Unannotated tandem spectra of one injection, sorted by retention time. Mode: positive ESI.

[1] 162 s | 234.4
above 20% of base peak at m/z 110.2	194.1	202.3	234.3	234.4.
below 20% at m/z 60.1	64.0	69.0	83.1	86.1	94.0	99.1	100.2	102.2	108.1	114.1	129.0	142.2	152.1	152.2	171.1	173.5	189.1	212.2	226.0	234.3	234.4	234.4.

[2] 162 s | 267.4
above 20% of base peak at m/z 124.2	190.3	222.4	235.4	267.4	267.4.
below 20% at m/z 95.2	112.2	146.8	146.8	179.3	207.3	207.4	208.3	227.2	231.3	235.3	249.4	250.4.

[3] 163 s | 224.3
above 20% of base peak at m/z 93.2	114.1	132.1	142.1	160.1	165.2	224.4	224.4.
below 20% at m/z 57.0	58.1	60.1	73.0	79.1	91.0	91.1	119.2	121.2	155.1	156.1	157.2	173.5	178.1	183.2	192.3	201.2	206.3	224.3	224.4.

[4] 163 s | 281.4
above 20% of base peak at m/z 245.4	263.4	281.4.
below 20% at m/z 85.0	123.2	124.2	165.2	176.3	193.3	194.1	197.2	205.3	217.2	236.2	236.4	249.3	263.4	264.4	281.4	281.5	281.5.

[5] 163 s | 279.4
above 20% of base peak at m/z 219.3	279.4	279.4.
below 20% at m/z 57.1	69.1	97.1	107.2	123.2	149.2	172.1	173.5	201.2	205.3	216.1	216.2	219.3	219.3	220.3	234.2	234.3	247.4	257.2	261.3	261.4	262.4	279.4	279.5.

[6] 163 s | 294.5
above 20% of base peak at m/z 294.5.
below 20% at m/z 69.1	70.1	112.2	120.2	125.9	132.1	146.8	146.8	146.9	162.1	212.2	215.3	221.2	230.2	231.3	232.3	234.4	235.3	249.4	263.2	263.4	276.4	276.4	277.4	294.4	294.4	294.5.

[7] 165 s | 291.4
above 20% of base peak at m/z 232.3	273.4	291.4	291.5.
below 20% at m/z 109.1	111.2	173.5	173.5	181.9	186.2	195.2	204.3	229.4	231.3	245.4	246.4	247.4	247.8	250.3	251.3	254.9	259.4	269.2	291.3	291.4.

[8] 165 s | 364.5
above 20% of base peak at m/z 173.5	266.4	347.5	364.5	364.5	364.6.
below 20% at m/z 83.1	85.1	85.9	111.2	121.0	158.2	167.2	170.8	173.3	180.2	273.1	301.2	303.4	305.4	323.4	364.5	364.5	364.5.

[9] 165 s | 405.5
above 20% of base peak at m/z 405.5	405.6.
below 20% at m/z 64.7	102.1	109.0	146.8	146.8	146.9	146.9	149.2	165.7	167.0	170.2	173.5	215.3	236.2	311.4	333.9	339.2	344.3	361.5	365.5	373.5	388.5	388.6	405.5	405.5	405.6.

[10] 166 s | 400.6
above 20% of base peak at m/z 99.1	111.2	127.2	155.2	169.2	173.2	173.5	187.2	365.5	400.6.
below 20% at m/z 83.1	85.1	87.1	97.1	101.2	113.1	129.2	131.2	145.2	170.2	205.3	319.4	319.4	347.5	365.4	383.5	383.5	400.6.

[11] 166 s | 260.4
above 20% of base peak at m/z 260.4.
below 20% at m/z 83.1	95.1	96.2	137.1	146.8	146.9	149.2	155.1	169.2	173.1	173.1	173.5	177.3	178.1	186.3	191.1	191.2	196.2	196.2	215.3	229.3	242.4	243.4	260.3	260.4	260.4	260.4.

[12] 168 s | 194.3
above 20% of base peak at m/z 134.2	135.2	162.3	194.3	194.3	194.3.
below 20% at m/z 58.1	71.0	71.0	89.0	107.2	109.1	110.1	112.1	120.2	130.1	130.1	148.2	166.3	173.5	173.5	176.2	176.3	176.3	179.2	189.1	194.3	194.3.

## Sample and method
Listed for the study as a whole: Synechococcus, environmental samples
Acquired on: Orbitrap ID-X
Extract: PPL solid-phase extraction
Method: Orbitrap ID-X, positive mode, MS2
Data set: DOM Interlab-LCMS 2021 - lab13
Accession: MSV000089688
